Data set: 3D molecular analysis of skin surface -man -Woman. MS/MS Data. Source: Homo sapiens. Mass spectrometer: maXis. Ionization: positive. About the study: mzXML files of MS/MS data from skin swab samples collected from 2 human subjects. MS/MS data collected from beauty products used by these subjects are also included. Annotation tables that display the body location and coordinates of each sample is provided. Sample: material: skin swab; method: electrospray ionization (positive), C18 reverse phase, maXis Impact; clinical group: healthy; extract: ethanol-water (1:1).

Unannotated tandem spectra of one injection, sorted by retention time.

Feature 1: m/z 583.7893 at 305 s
strong (>30%): 376.9756 505.3372 200.1356 542.2623 245.1357 381.1782 496.5609 581.3323 315.0024 399.2308 400.2451 490.0082 569.3179 310.9830

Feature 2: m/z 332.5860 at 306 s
strong (>30%): 302.2325 264.2635 152.9055 213.8641 273.1447 168.1121 273.8817 285.1298 254.1441 239.2348 294.2721
medium (5-30%): 225.0835

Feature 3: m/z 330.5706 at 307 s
strong (>30%): 294.2875 157.9753 307.6802 168.1483 257.2427 157.0315 98.9839 197.1887 223.1091 95.0882 215.1230 247.9347 289.0130 312.2159

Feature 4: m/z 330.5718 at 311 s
strong (>30%): 294.2775 180.9088 180.8847 167.0435 312.2817 171.1021 292.2621 259.0134 260.8384 264.2617 93.0545 289.1009 283.0409 295.2813

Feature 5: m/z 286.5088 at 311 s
strong (>30%): 268.2648 268.2954 225.1480
medium (5-30%): 144.0846 139.1135 135.0491 193.1283 251.0614 278.2484 225.1135 267.1187 114.9793 284.2505 160.1279

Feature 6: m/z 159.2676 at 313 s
strong (>30%): 146.0830 129.0687 144.0010 106.9933 138.0244 117.9808
medium (5-30%): 112.0269 111.9827 118.0349

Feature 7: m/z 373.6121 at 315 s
strong (>30%): 254.2452 320.1325 336.8692 246.2303 113.0569 325.1604 133.0979 312.9790 214.1523 283.0843 164.0104 169.1248 281.9908 304.0898

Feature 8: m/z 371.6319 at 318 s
strong (>30%): 268.2621
medium (5-30%): 269.2650
weak (<5%): 128.9716 235.0408 82.9946 95.0903 266.8651 341.9821 300.2265 313.1374 216.0138 254.1378 255.0552 265.0774

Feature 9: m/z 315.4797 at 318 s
strong (>30%): 149.0629 95.0843 250.2266 295.2285 124.9369 243.2115 162.0114 201.0937 312.0049 184.9421 187.1645 209.9719
medium (5-30%): 135.0005 260.2058

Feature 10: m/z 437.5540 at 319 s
strong (>30%): 213.0215 218.1361 395.4798 359.0287 173.0752 239.1274 346.9969 395.2701 435.2770 435.3102 211.1730 135.0075 351.1972 239.2689

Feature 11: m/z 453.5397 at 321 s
strong (>30%): 393.3079 133.0888 114.1000 423.1349 261.0828 439.2706 417.3031 149.0970 350.9995 310.2400 334.1800 449.2419 419.1747 415.3060

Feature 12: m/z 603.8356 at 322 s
strong (>30%): 415.2321 397.2222 585.3240 227.1223 416.2294
medium (5-30%): 567.3151 417.2419 379.2025 243.8014 587.3433 287.8237 353.9949 125.0949 453.1676

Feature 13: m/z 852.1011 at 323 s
strong (>30%): 437.1882 438.1942 737.2599 352.8579
medium (5-30%): 849.4772 655.9643 268.2612 760.8629 186.0150 355.1787 261.1630 638.0458 491.1629 374.8889

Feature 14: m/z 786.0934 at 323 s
strong (>30%): 437.1957
medium (5-30%): 217.0677 440.2383 209.0821 393.3143 372.3202 176.0214 579.9242 135.0028 438.2327 625.3753 223.0853 411.7376 695.0768

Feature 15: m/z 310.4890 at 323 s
strong (>30%): 308.8430 173.1011 161.1010 249.2205 163.1147 174.0972 155.1052 174.0210 225.0506 134.1004 265.1809 291.1931 291.0320 268.2638

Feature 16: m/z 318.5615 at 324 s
strong (>30%): 316.3200 282.2762
medium (5-30%): 307.2299 202.8352 281.2562 316.2279 74.9825 231.1015 283.2738 257.1085 185.1151 279.1581 276.8660 215.0440

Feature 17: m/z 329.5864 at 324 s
strong (>30%): 268.2570 269.2631 327.3342 307.1811 107.0489 177.1263 213.0793 269.1741
medium (5-30%): 215.0994 102.1136 126.0534 286.2831 313.2640 327.1938

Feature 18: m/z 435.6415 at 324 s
strong (>30%): 433.2526 323.1472 369.2744 132.9877 290.1164 389.0527 341.0518 376.9986 399.7635 303.1151 295.9534 354.0807 416.2263 351.9016

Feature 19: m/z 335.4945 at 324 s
strong (>30%): 333.2420 333.1730 249.9622 275.1209 143.0928 226.1113 312.6621 287.1084 246.0273 273.1019 315.2425 319.9721
medium (5-30%): 307.1462

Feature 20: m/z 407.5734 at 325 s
strong (>30%): 244.9455 365.1493 191.0353 325.2318 289.6928 309.1401 345.1457 316.1260 304.0057 294.1012 135.0026 343.0717 387.1595 405.2314

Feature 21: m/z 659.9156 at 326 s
strong (>30%): 657.3196 657.3655 656.7383 321.1938 232.0944 624.3600 463.0200 525.2061 583.0178 587.1900 333.1656 542.5909 609.3640 322.0643

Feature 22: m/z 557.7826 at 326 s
strong (>30%): 298.0208 220.0115 338.3018 459.2308 498.9753 337.2269 485.9955 496.2726 437.2501 325.1063 244.8149 372.9882 555.2838 513.2477

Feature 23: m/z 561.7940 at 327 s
strong (>30%): 519.5363 532.3154 392.1352 525.3431 298.9075 479.1255 495.3600 559.3285 347.9531 189.0689 489.2992 505.3236 421.2908 469.8906

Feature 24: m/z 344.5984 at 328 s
strong (>30%): 308.2934
medium (5-30%): 326.3051 278.2835 309.2935 242.2566 207.0358 122.0979 120.0839 111.1169 291.1269 106.0733 225.2202 299.1448 195.8331

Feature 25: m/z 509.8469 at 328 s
strong (>30%): 266.2070
medium (5-30%): 267.2131 220.1294 395.8549 449.7874 508.2659 148.0371 192.9014 250.9728 381.1702 507.9161 111.8584 425.0844 265.1070

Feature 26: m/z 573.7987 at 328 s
strong (>30%): 363.2700 435.9612 528.5259 344.9388 334.1660 273.1478 525.3429 140.0841 534.4057 391.1941 468.2101 480.2582 227.1235 444.4638

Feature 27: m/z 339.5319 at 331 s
strong (>30%): 337.2321 337.3261 263.1281 113.1289 282.1482 204.9490 211.1644 253.7735 150.0508 196.8538 254.9316 302.0048 302.1742 91.0543

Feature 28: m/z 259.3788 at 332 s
strong (>30%): 153.1296 257.2428 257.0992

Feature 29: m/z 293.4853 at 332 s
strong (>30%): 98.9325 160.1532 126.1139 193.0980 273.2194 277.2273 291.1993 112.1134 268.8482 160.1313 180.8474 161.1315 277.1776 91.0751

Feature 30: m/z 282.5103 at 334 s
strong (>30%): 151.1101 106.0365 223.0882 253.2726 123.1157 100.9690 76.8719 237.0642 264.2617 263.0890 125.1015 147.0729 265.2166
medium (5-30%): 280.7926

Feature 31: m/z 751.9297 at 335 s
strong (>30%): 437.1908 438.1997 337.1013 738.3998 213.1055 303.1082 642.1577 168.1018 348.0200 125.0971 440.1754 254.7311
medium (5-30%): 134.9981 439.2035

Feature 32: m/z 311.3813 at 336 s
strong (>30%): 142.9390 149.0614 160.9522 85.0515 252.0394 254.0744
medium (5-30%): 266.7774 293.1470 293.2092 89.0662 247.9628 267.2845 120.8395 175.0014

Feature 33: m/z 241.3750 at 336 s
strong (>30%): 211.1237 155.8694 221.1433 225.1761 111.1129 139.1440 209.0849

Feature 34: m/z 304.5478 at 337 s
strong (>30%): 136.1082 278.1322 231.2105 233.0899 157.0663 289.1212 265.1454 133.1416
medium (5-30%): 234.9219

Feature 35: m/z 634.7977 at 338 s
strong (>30%): 593.3340 135.0005 336.8692 209.1598 270.0858 577.2874 137.1331 206.1470 612.2805 414.2483 555.9684 573.3126 601.3812 631.2672

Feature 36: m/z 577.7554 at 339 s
strong (>30%): 311.1238 312.1309 575.3400 229.0766 333.1657 559.3176 329.1353 518.3354
medium (5-30%): 226.1862 387.2576 418.1566 453.2435 341.1878 177.0919

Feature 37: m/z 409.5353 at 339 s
strong (>30%): 371.1846 330.1441 368.1857 326.0792 289.1244 377.2227 283.1545 389.1901 371.0888 320.0220 349.1491 407.2044 393.2668 407.2486

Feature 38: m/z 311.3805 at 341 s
strong (>30%): 296.2903 142.9405 199.1292 96.9262 181.0879 247.8968 241.8790 271.9818 291.2118 295.2212 268.2837 283.9449 295.8370 183.9638

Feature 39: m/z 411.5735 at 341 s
strong (>30%): 409.1942 219.9288 393.2548 135.1160 202.9683 135.0004 136.9257 277.2169 388.2917 371.1768 389.1978 183.0987 305.0890 409.7253

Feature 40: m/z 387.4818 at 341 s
strong (>30%): 371.2375 305.1121 364.1533 201.1612 191.1041 237.1529 211.8931 321.1581 218.1181 323.1181 323.1542 181.0558 261.1274 349.8817

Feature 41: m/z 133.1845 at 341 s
strong (>30%): 113.9618 111.0205 92.0496 114.9152 98.0990 123.8385 131.0538
medium (5-30%): 118.0521 117.9008

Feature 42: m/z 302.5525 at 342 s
strong (>30%): 284.2937 240.9951
medium (5-30%): 266.2947 264.9867 128.9332 285.2922 300.9888 242.0030 281.7503 229.0466 267.2910

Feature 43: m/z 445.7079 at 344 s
strong (>30%): 413.7302 403.7155 212.1135 177.1264 382.1656 282.8066 314.1240 261.0312 357.1987 126.0513 273.2632 364.1354 282.2715 398.9568

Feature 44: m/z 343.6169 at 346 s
strong (>30%): 282.2820 255.2276 283.2801 181.0237 242.2814 327.8418 91.0921 141.9172 311.7973 161.9176 262.2345
medium (5-30%): 341.1068 278.2116 159.0295

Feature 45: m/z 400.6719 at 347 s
strong (>30%): 281.2481 282.2513 120.1014 182.9318 246.1021 356.9014 271.8933 324.0812 331.9467 353.1342 339.2099 313.1548 382.1886 171.0967

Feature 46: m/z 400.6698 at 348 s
strong (>30%): 398.3411 317.2168 162.9700 290.9372 281.1429 327.8853 340.9602 282.2849 283.2651 305.1553 313.9019 219.7904 360.1375 147.0803

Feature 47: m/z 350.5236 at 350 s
strong (>30%): 140.0374
medium (5-30%): 321.1547 124.9547 263.0825 330.9182 280.2562 207.0502 333.1331 142.0311 234.9310
weak (<5%): 330.7481

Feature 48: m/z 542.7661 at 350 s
strong (>30%): 480.4852 131.0061 489.4798 306.8639 482.9698 483.2627 502.0865 432.9261 104.1054 500.1849 496.1486 498.4867 319.1862 472.3434

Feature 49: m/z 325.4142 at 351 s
strong (>30%): 285.2834 243.0562
medium (5-30%): 164.9185 249.2519 323.2589 168.8377 253.8618 307.3031 191.9935 195.1072 165.0898 249.0980 305.2455 323.1615

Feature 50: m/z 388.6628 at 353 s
strong (>30%): 205.1338 381.6521 329.8622 133.8218 310.3026 386.3420 269.2446 345.2419 386.7135 270.2458 355.2572 328.9523 290.9030 164.9160

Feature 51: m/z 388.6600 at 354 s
strong (>30%): 269.2468 270.2494 304.3318 345.1494 249.1136 297.2930 283.2815 345.9741 341.1378 173.1324 321.1336 271.2498 350.3358 384.8885

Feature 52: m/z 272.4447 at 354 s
strong (>30%): 219.2095 134.9994 157.1160 270.3078 217.0909 262.1442 212.9427 233.9865 189.0169 254.1851 253.2154 113.9766 172.9754 234.1052

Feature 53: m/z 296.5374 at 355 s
strong (>30%): 294.2045 181.0932 294.1786 96.9595 253.0919 242.9134 294.2439 99.0986 239.2376 277.2102 209.1192
medium (5-30%): 259.2052 274.9822 152.1167

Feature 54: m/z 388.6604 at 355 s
strong (>30%): 269.2406 257.0062 270.2515 169.0186 304.9691 358.1727 107.0858 255.1438 118.9920 369.2665 347.2185 149.0311 179.0669 313.1758

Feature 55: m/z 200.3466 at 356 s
strong (>30%): 185.0988 170.0002 150.9510 143.9913 113.0229
medium (5-30%): 195.0820

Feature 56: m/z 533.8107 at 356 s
strong (>30%): 531.3606 531.3899 530.3157 282.9869 391.1901 171.0966 243.0065 268.1533 288.9043 474.2517 239.1146 461.1382 373.1955 502.7952

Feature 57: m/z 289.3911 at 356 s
strong (>30%): 250.1760 266.1438 287.1129 177.1315 233.0915 200.9355 177.0309 233.0470 100.1012 154.1724 243.0126 267.1573 249.1229 274.2272

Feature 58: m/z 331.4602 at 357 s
strong (>30%): 289.1516 164.0841 81.0433 267.1086 273.1148 205.1109 254.1152 308.1719 211.0685 219.2271 291.2321 206.9241 313.1652 237.0089

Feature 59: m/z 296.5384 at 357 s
strong (>30%): 257.2430 161.1388 249.1732 290.1636 235.1290 294.2035 261.7803 235.0527 259.2404 251.1461 160.1277 157.9750

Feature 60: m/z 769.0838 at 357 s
strong (>30%): 767.4424 683.7251 553.0490 227.2014 401.2205 421.2129 580.3499 766.9929 766.4407 567.2164 591.2802 295.2281 399.2384 427.1500

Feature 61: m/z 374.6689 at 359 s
strong (>30%): 149.1359 279.0821 327.7343 373.1039 223.8557 357.7293 283.2753 303.2713 150.1845 335.3594 82.9910 319.1226 373.1539 355.1489

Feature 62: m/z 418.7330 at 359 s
strong (>30%): 312.3250 370.1891 355.8804 298.1586 170.0395 369.1640 128.9514 382.7105 149.0217 393.1607 163.0768 399.2273 123.9583 361.2259

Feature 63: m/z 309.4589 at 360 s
strong (>30%): 307.0901 291.1939 145.1014 279.0854 293.2767 115.0071
medium (5-30%): 296.1935 291.2292 167.1129 207.1306 243.1310 307.1501 292.1909 165.0900

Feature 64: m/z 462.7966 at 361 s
strong (>30%): 378.1828 118.0759 139.0078 415.1473 444.1033 290.1942 414.9285 414.1467 132.1036 395.1389 423.0525 441.1818 325.1350 355.1484

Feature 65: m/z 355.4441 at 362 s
strong (>30%): 313.1792 296.2973 331.1944 187.1181 240.0754 278.8590 338.3420 332.3056 142.9416 245.2290 99.8526 109.9207 316.2004 282.1978

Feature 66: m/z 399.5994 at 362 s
strong (>30%): 357.1525 296.2934 356.1544 337.1378 109.1129 378.1776 221.1579 244.0373 329.2337 297.2999 321.1118 134.9957 348.2128
medium (5-30%): 283.2013

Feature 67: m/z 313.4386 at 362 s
strong (>30%): 209.1106 247.1988 271.2539 228.0419 95.0862 179.0617 223.1980 277.2169 291.1949 311.1969

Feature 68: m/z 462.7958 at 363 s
strong (>30%): 421.1845 356.2252 357.1420 302.1598 415.2446 406.1090 289.2089 141.0842 460.3228 160.9874 219.1212 345.1827 461.2794 227.1265

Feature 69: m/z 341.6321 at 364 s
strong (>30%): 280.0865 298.9387 297.2997 296.3067 283.0542 321.2440 163.0945 310.1452 339.2802 181.0453 290.7540 339.1589 301.7556 161.9304

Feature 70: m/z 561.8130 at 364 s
strong (>30%): 559.3273 543.3842 437.2255 543.3054 274.0003 454.2015 326.0579 405.2719 272.9673 441.1989 263.0859 355.1479 177.0841 388.2215

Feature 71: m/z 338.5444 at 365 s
strong (>30%): 121.0626 257.3222 294.2072 267.0502 169.0316 307.2473
medium (5-30%): 277.2137

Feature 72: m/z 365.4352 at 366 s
strong (>30%): 309.1784 335.8397 223.1057 273.2035 307.2260 349.1227 327.2017 332.7152 236.9934 363.1597 361.0624 133.0862 191.1919 252.0864

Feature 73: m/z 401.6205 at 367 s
strong (>30%): 399.3561 239.2393 322.1712 337.9795 296.2938 125.0012 220.1027 309.1473 320.1426 292.1425 297.2997 399.1746 283.2617 337.1279

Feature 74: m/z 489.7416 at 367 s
strong (>30%): 487.3479 389.3073 134.9979 419.2796 454.8326 407.1718 469.3081 413.2925 273.0818 424.2847 454.2855 222.9720 274.2502 354.0129

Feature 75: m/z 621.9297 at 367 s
strong (>30%): 296.1688 165.0793 462.7757 390.2146 481.2306 233.0651 377.0446 466.1414 283.1709 215.1494 490.0074 366.1381 170.1091 347.1961

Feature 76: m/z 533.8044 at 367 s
strong (>30%): 365.1360 531.4476 241.1028 530.5353 463.2894 399.9103 377.2261 178.1336 515.3090 377.4464 447.0298 279.0349 355.2680 531.9706

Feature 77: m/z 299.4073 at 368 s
strong (>30%): 217.1230 279.2310 208.9379 107.0838 167.0123 279.1978 235.1015 274.9332 109.1440 257.2358 257.0923 210.9211 217.1905 217.2521

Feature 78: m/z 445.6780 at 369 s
strong (>30%): 338.3345 256.1808 253.0191 443.2477 321.1758 201.1075 404.9790 199.0926 334.2011 315.1256 393.2743 222.9720 366.2829 335.1765

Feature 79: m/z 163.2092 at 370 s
strong (>30%): 161.1050 146.0849 120.0665 160.0976 120.8876 105.0351 147.0802
medium (5-30%): 145.0773

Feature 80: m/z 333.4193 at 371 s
strong (>30%): 91.0579 100.9909 137.0049 119.0832 253.9568 243.1740 106.0098 267.9221 107.9667 312.7887 201.0512 259.0803 104.0708 200.1214

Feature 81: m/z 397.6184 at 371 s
strong (>30%): 357.1448 283.2630 357.2096 97.1006 111.0792 358.1476 391.6782 284.2736 329.0424 286.0810 237.2203 395.1072 291.1880 296.2922

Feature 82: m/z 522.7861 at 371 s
strong (>30%): 438.1615 358.7114 505.7707 433.1950 388.9780 403.3753 260.2023 464.0009 136.1145 184.0716 371.1576 431.9868 461.2879 468.5287

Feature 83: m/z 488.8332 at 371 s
strong (>30%): 314.2752 219.1712 195.0960 102.0653 193.1529 411.2045 138.0945 355.2233 486.3287 417.3268 299.1930 365.1721 451.3943 487.2110

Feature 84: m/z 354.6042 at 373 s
strong (>30%): 275.2603 187.0253 107.0708 338.3444 135.0073 313.3038 332.2847 194.9960 312.9084 115.0411 226.8328 296.3094 165.0846 331.3380

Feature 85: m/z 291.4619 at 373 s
strong (>30%): 160.1313 289.2089 248.0973 289.1265 183.1444 190.9089 249.1230 273.2202 107.0900 126.9237 146.1166 289.1656 142.1211 158.1151

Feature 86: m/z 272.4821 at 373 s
strong (>30%): 255.2294 254.2454 160.9418 196.1756 158.9592 107.0735 211.2056 256.2349 160.0295 179.1441 235.2693 238.1526 212.2059
medium (5-30%): 211.1667

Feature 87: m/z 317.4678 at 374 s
strong (>30%): 315.2223 235.2327 245.0202 250.1035 277.1701
medium (5-30%): 305.1131 315.1045 315.2952

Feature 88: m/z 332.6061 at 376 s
strong (>30%): 312.3208 119.0825 330.3362 114.9535 313.3305 205.7952 294.2375
medium (5-30%): 241.0009 98.9025 187.0771 209.9917 275.9826 298.1132 270.9131

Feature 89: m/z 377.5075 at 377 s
strong (>30%): 297.2386 298.2344 321.1293 201.1187
medium (5-30%): 332.7260 375.2965 233.1957 317.2090 262.9208 299.2340 176.8587 334.1428 311.2351 329.2008

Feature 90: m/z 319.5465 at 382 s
strong (>30%): 151.0962 317.2069 177.1660 186.1262 209.0935 230.1196 160.9167 278.2415 111.1191 303.2294
medium (5-30%): 160.1328 213.1228 187.0610 262.9922

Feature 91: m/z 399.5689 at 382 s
strong (>30%): 319.2846 151.0959
medium (5-30%): 320.2813 257.2457 283.2615 167.1488 177.9587 199.0815 321.2879 397.8926 274.8933 133.0936 359.1978 135.0004
